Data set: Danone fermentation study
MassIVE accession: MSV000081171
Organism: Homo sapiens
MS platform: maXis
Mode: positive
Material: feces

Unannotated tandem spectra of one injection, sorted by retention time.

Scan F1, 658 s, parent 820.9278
157.104  24 | 409.264  58 | 448.290  29 | 467.311  42 | 496.331  34 | 496.837  30 | 505.333  28 | 554.378  48 |
563.368  28 | 621.432  26 | 737.501  40 | 777.522  26 | 786.542  35 | 793.513  23 | 795.552  29 | 818.069  38 |
818.913  34 | 820.927  100

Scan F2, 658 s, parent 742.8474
81.031  28 | 87.043  70 | 175.137  18 | 200.123  28 | 327.228  49 | 337.108  27 | 365.132  24 | 457.280  25 |
554.366  23 | 609.478  36 | 720.129  20 | 723.994  23 | 725.504  100 | 725.829  50 | 739.461  20 | 739.544  20 |
739.607  53 | 742.845  70

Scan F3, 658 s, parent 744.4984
81.030  4 | 87.044  15 | 175.134  5 | 203.131  7 | 267.168  5 | 316.210  5 | 331.230  4 | 365.139  5 |
609.486  5 | 725.375  4 | 725.504  32 | 725.831  43 | 726.170  33 | 726.493  12 | 741.180  5 | 742.511  39 |
742.851  25 | 744.498  100

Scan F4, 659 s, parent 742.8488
87.044  82 | 99.079  34 | 117.090  39 | 317.213  30 | 337.105  33 | 365.138  19 | 609.478  47 | 725.496  100 |
725.831  41 | 725.882  21 | 726.169  53 | 726.492  32 | 737.506  31 | 739.553  20 | 739.718  20 | 740.835  27 |
741.175  33 | 742.845  97

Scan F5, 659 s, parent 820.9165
87.044  28 | 389.260  25 | 402.940  15 | 438.288  36 | 438.792  22 | 505.329  16 | 525.348  20 | 525.851  18 |
583.892  14 | 612.428  15 | 670.464  16 | 725.508  16 | 737.496  23 | 795.548  19 | 796.542  16 | 817.541  16 |
818.921  16 | 820.920  100

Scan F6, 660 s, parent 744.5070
81.033  4 | 87.043  10 | 117.090  5 | 203.132  7 | 229.139  4 | 258.163  6 | 505.333  5 | 670.466  4 |
725.493  28 | 725.538  8 | 725.836  21 | 726.166  23 | 726.513  9 | 729.157  7 | 742.458  4 | 742.518  21 |
742.846  27 | 744.500  100

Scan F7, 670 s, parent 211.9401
81.067  7 | 84.962  12 | 89.064  9 | 105.033  16 | 106.029  7 | 125.985  8 | 149.059  47 | 149.938  7 |
152.900  9 | 162.004  7 | 168.956  8 | 187.954  9 | 188.923  32 | 193.930  25 | 199.084  9 | 200.061  7 |
206.938  8 | 211.939  100

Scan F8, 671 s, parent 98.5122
80.952  7 | 86.010  9 | 87.003  100 | 88.007  19 | 88.970  3 | 90.948  7 | 95.011  13 | 95.971  6 |
96.009  91 | 97.011  31

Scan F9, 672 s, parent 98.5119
78.000  10 | 87.005  100 | 88.005  16 | 90.947  8 | 91.010  5 | 95.013  5 | 95.994  6 | 96.009  50 |
97.007  14

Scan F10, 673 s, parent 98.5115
77.999  9 | 86.008  10 | 87.004  90 | 88.003  16 | 90.945  8 | 95.012  10 | 96.009  100

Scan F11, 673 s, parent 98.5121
77.999  7 | 87.005  76 | 88.006  6 | 90.948  5 | 96.009  100 | 97.011  14

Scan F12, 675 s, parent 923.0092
229.922  4 | 247.933  18 | 250.912  6 | 319.934  11 | 321.929  15 | 340.919  4 | 341.934  10 | 453.947  11 |
454.941  4 | 543.959  5 | 545.958  6 | 565.961  16 | 566.947  5 | 657.969  8 | 677.976  42 | 789.989  58 |
790.997  10 | 923.013  100

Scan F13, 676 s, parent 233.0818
105.032  10 | 107.037  7 | 170.914  11 | 186.929  15 | 188.922  36 | 193.890  7 | 193.931  29 | 197.013  14 |
201.935  7 | 204.898  7 | 209.061  7 | 211.906  7 | 211.941  100 | 216.022  9 | 218.066  8 | 227.952  7 |
229.948  10 | 231.057  12

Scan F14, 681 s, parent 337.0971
98.983  44 | 190.932  14 | 215.028  12 | 232.867  15 | 250.878  18 | 260.868  10 | 269.881  9 | 287.865  10 |
288.889  10 | 289.886  10 | 292.364  9 | 311.037  9 | 312.836  41 | 313.225  13 | 321.867  15 | 330.847  100 |
332.853  14 | 332.890  9

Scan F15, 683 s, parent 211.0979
105.033  40 | 106.049  3 | 107.040  3 | 141.130  3 | 149.058  100 | 149.096  3 | 150.062  14 | 153.099  5 |
155.977  4 | 161.012  4 | 162.004  5 | 163.063  4 | 168.009  4 | 180.906  7 | 188.925  9 | 193.931  4 |
199.042  3 | 209.070  4

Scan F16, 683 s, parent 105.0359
77.038  20 | 81.032  4 | 84.961  6 | 95.049  15 | 105.034  100

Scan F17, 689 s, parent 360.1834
105.032  27 | 163.075  100 | 164.020  5 | 164.078  14 | 191.926  4 | 233.875  4 | 234.906  4 | 262.881  6 |
278.852  5 | 285.892  8 | 310.119  4 | 314.880  7 | 332.882  7 | 334.840  4 | 338.861  4 | 344.902  3 |
346.256  5 | 357.828  4

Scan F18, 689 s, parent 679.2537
105.029  8 | 111.117  11 | 135.060  14 | 163.073  16 | 283.016  8 | 337.104  67 | 338.102  8 | 365.135  100 |
371.030  11 | 425.058  11 | 512.674  9 | 519.810  9 | 535.373  8 | 538.698  8 | 597.307  7 | 623.560  7 |
653.710  7 | 654.812  8

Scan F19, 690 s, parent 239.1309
81.032  8 | 97.072  11 | 105.033  42 | 117.091  14 | 163.074  100 | 164.079  19 | 170.916  15 | 171.032  7 |
171.927  8 | 178.944  11 | 188.923  31 | 193.929  10 | 194.920  8 | 197.018  8 | 209.944  10 | 211.943  17 |
233.923  17 | 234.929  8

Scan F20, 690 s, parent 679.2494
151.049  6 | 284.866  6 | 316.871  7 | 337.106  49 | 338.108  13 | 365.094  15 | 365.138  100 | 366.135  16 |
412.060  7 | 434.221  6 | 480.191  7 | 518.730  7 | 519.811  7 | 535.678  6 | 573.982  9 | 598.461  6 |
602.686  7 | 619.200  8

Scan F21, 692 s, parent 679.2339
105.033  19 | 331.102  10 | 337.104  100 | 338.115  20 | 365.138  97 | 366.049  9 | 366.145  31 | 468.028  9 |
486.741  11 | 491.230  11 | 514.791  13 | 541.851  9 | 544.030  14 | 546.881  9 | 610.732  11 | 624.350  9 |
659.005  11 | 661.933  9

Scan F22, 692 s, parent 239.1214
105.035  42 | 117.092  23 | 154.923  11 | 160.938  17 | 163.074  100 | 164.085  11 | 165.094  9 | 169.917  8 |
178.949  13 | 188.864  9 | 196.912  7 | 196.960  9 | 205.927  13 | 206.945  12 | 209.942  16 | 211.940  17 |
216.923  17 | 221.149  8

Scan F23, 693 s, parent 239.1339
105.035  66 | 117.093  17 | 140.952  8 | 153.056  8 | 160.936  8 | 163.074  100 | 164.081  17 | 170.910  8 |
178.953  11 | 187.889  8 | 188.922  10 | 193.935  14 | 195.051  9 | 203.870  7 | 206.953  10 | 211.942  28 |
212.939  7 | 216.912  12

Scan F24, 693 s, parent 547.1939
74.934  5 | 105.033  11 | 149.052  6 | 233.075  11 | 257.884  5 | 337.103  100 | 338.105  12 | 339.080  7 |
375.775  5 | 377.806  7 | 381.794  5 | 405.968  6 | 406.252  7 | 445.261  7 | 451.068  8 | 501.745  6 |
502.481  7 | 506.811  6

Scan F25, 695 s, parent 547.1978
149.054  8 | 211.095  5 | 233.078  14 | 282.028  6 | 336.939  6 | 337.101  100 | 338.105  13 | 339.113  5 |
341.767  9 | 375.831  5 | 451.030  10 | 475.858  8 | 480.755  7 | 486.864  7 | 528.985  5 | 529.380  7 |
530.936  6 | 536.994  7

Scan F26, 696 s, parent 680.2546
264.000  4 | 337.103  50 | 338.102  14 | 342.258  7 | 342.860  5 | 364.110  7 | 365.134  100 | 366.142  16 |
367.122  4 | 384.763  4 | 441.777  6 | 482.739  4 | 499.905  5 | 579.712  5 | 586.002  5 | 619.759  8 |
631.583  4 | 648.682  5

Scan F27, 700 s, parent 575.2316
233.082  9 | 246.972  8 | 261.108  47 | 262.113  13 | 300.834  8 | 337.056  14 | 337.102  100 | 338.105  13 |
365.132  29 | 415.749  9 | 446.400  9 | 467.987  9 | 493.759  9 | 494.776  8 | 514.775  8 | 530.271  11 |
543.832  9 | 548.690  11

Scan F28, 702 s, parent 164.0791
105.032  100 | 106.031  10 | 106.904  6 | 119.976  6 | 123.082  9 | 135.111  6 | 138.043  8 | 158.961  6 |
164.079  28

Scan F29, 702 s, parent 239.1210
105.033  35 | 117.090  6 | 150.987  10 | 155.106  8 | 160.938  7 | 163.074  100 | 164.077  6 | 170.916  19 |
178.951  16 | 198.991  6 | 203.940  9 | 211.938  13 | 215.021  8 | 216.912  8 | 219.943  8 | 230.933  9 |
232.981  5 | 233.943  7

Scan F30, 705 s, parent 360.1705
89.061  4 | 98.984  3 | 105.033  19 | 162.916  4 | 163.075  100 | 164.080  12 | 190.955  3 | 215.015  3 |
236.853  3 | 262.883  4 | 276.855  3 | 285.899  6 | 287.354  4 | 311.346  4 | 314.878  5 | 325.375  3 |
325.846  4

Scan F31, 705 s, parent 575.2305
129.053  10 | 174.880  8 | 261.111  58 | 337.103  84 | 337.163  9 | 338.108  46 | 365.136  100 | 366.140  31 |
378.044  8 | 399.768  12 | 407.022  14 | 426.029  9 | 432.950  10 | 449.796  9 | 452.784  13 | 515.802  10 |
516.294  9 | 525.924  9

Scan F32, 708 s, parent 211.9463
105.032  25 | 106.032  5 | 149.059  100 | 150.061  14 | 170.914  3 | 175.145  4 | 188.925  6 | 211.949  4

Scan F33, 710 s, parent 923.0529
229.921  15 | 245.937  28 | 247.930  35 | 259.930  12 | 299.927  13 | 319.936  10 | 321.930  34 | 341.933  12 |
411.941  11 | 453.949  21 | 565.962  50 | 566.948  13 | 655.987  11 | 677.981  91 | 678.987  18 | 789.987  100 |
790.991  25 | 807.989  11

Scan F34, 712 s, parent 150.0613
95.053  8 | 99.002  4 | 105.033  100 | 105.948  3 | 106.036  8 | 112.957  3 | 115.962  4 | 116.970  4 |
131.900  3 | 132.000  8 | 136.932  4 | 140.947  5 | 146.030  4 | 150.063  52

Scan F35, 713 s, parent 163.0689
105.003  5 | 105.033  100 | 113.964  5 | 133.002  8 | 145.021  4 | 148.963  4

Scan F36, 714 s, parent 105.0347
77.034  12 | 78.043  6 | 95.048  17 | 103.013  8 | 105.032  100

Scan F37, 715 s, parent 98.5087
87.006  100 | 90.945  29

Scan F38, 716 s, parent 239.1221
105.035  24 | 105.999  8 | 163.077  100 | 164.081  10 | 165.080  7 | 180.903  7 | 181.090  8 | 188.923  7 |
193.037  7 | 193.927  8 | 196.968  9 | 198.912  5 | 209.014  6 | 211.940  6 | 214.870  9 | 214.938  13 |
215.950  8 | 216.905  15

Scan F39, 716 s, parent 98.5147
87.005  100 | 96.009  46 | 98.511  57

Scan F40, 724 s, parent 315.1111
105.033  10 | 149.060  100 | 150.062  12

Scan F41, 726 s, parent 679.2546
337.106  45 | 338.108  6 | 365.137  100 | 366.135  19 | 367.142  4 | 621.874  3

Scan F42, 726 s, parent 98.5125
87.004  100 | 88.005  16 | 95.116  18 | 96.006  33

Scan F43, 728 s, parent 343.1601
95.051  3 | 105.034  23 | 149.058  6 | 163.075  100 | 164.078  13

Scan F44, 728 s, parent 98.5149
78.003  12 | 87.004  69 | 90.951  12 | 96.009  100 | 97.009  6

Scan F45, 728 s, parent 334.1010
105.033  9 | 106.038  4 | 149.060  100 | 150.061  11 | 330.844  3

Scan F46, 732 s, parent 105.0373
77.039  100 | 93.064  44 | 95.041  48

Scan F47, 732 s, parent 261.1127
105.033  4 | 164.979  5 | 188.924  5 | 207.058  5 | 217.010  4 | 218.057  4 | 219.932  3 | 226.947  6 |
230.908  5 | 236.009  6 | 236.039  6 | 236.987  4 | 237.906  4 | 261.109  100

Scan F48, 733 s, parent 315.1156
105.033  12 | 149.059  100 | 150.062  11

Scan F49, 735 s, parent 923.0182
175.989  8 | 229.923  6 | 247.933  14 | 299.931  10 | 319.933  5 | 321.928  11 | 341.936  7 | 431.949  6 |
433.947  6 | 451.952  6 | 565.961  19 | 566.947  6 | 657.970  11 | 677.974  46 | 678.976  10 | 789.991  58 |
790.995  6 | 923.013  100

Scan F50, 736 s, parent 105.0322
77.039  12 | 97.019  13 | 105.033  100

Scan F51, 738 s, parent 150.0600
77.039  6 | 95.049  5 | 105.034  100 | 116.963  4 | 126.976  7 | 128.016  4 | 132.006  7 | 150.061  65

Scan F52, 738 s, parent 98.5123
77.999  16 | 80.976  8 | 87.003  95 | 88.026  8 | 90.947  10 | 96.008  100

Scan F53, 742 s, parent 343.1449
105.033  11 | 163.075  100 | 164.079  19

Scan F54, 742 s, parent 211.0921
77.038  8 | 89.058  4 | 100.030  4 | 105.032  31 | 130.122  4 | 131.972  4 | 149.058  100 | 150.065  19 |
166.945  6 | 169.878  3 | 178.908  3 | 178.970  3 | 182.111  4 | 186.967  7 | 188.928  4 | 188.992  4 |
189.940  3 | 211.092  6

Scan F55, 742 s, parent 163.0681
77.037  11 | 105.033  100 | 117.982  6 | 123.079  10 | 145.018  9

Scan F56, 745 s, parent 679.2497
105.033  8 | 211.097  4 | 334.867  5 | 337.102  53 | 338.106  17 | 339.107  7 | 363.020  4 | 365.082  5 |
365.136  100 | 366.139  33 | 430.156  5 | 452.048  4 | 514.753  5 | 525.838  4 | 555.963  4 | 556.412  5 |
614.417  4 | 627.758  5

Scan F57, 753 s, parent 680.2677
101.077  5 | 243.112  4 | 337.106  48 | 338.104  17 | 339.109  7 | 365.134  100 | 366.140  21 | 367.131  3 |
467.037  4 | 473.835  5 | 592.875  3 | 657.109  3

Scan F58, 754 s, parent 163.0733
77.038  9 | 105.034  42 | 113.964  12 | 119.973  6 | 163.076  100

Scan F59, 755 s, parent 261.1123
105.070  50 | 160.950  69 | 190.991  52 | 216.994  50 | 220.919  50 | 232.008  56 | 234.050  46 | 237.241  56 |
240.927  38 | 249.058  100 | 256.919  38

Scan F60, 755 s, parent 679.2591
105.029  4 | 195.010  5 | 337.104  64 | 338.113  19 | 365.135  100 | 365.809  5 | 366.135  38 | 367.147  5 |
389.691  4 | 436.021  4 | 450.940  4 | 489.925  5 | 507.902  5 | 511.100  4 | 530.754  4 | 583.462  4 |
584.076  5 | 608.747  8
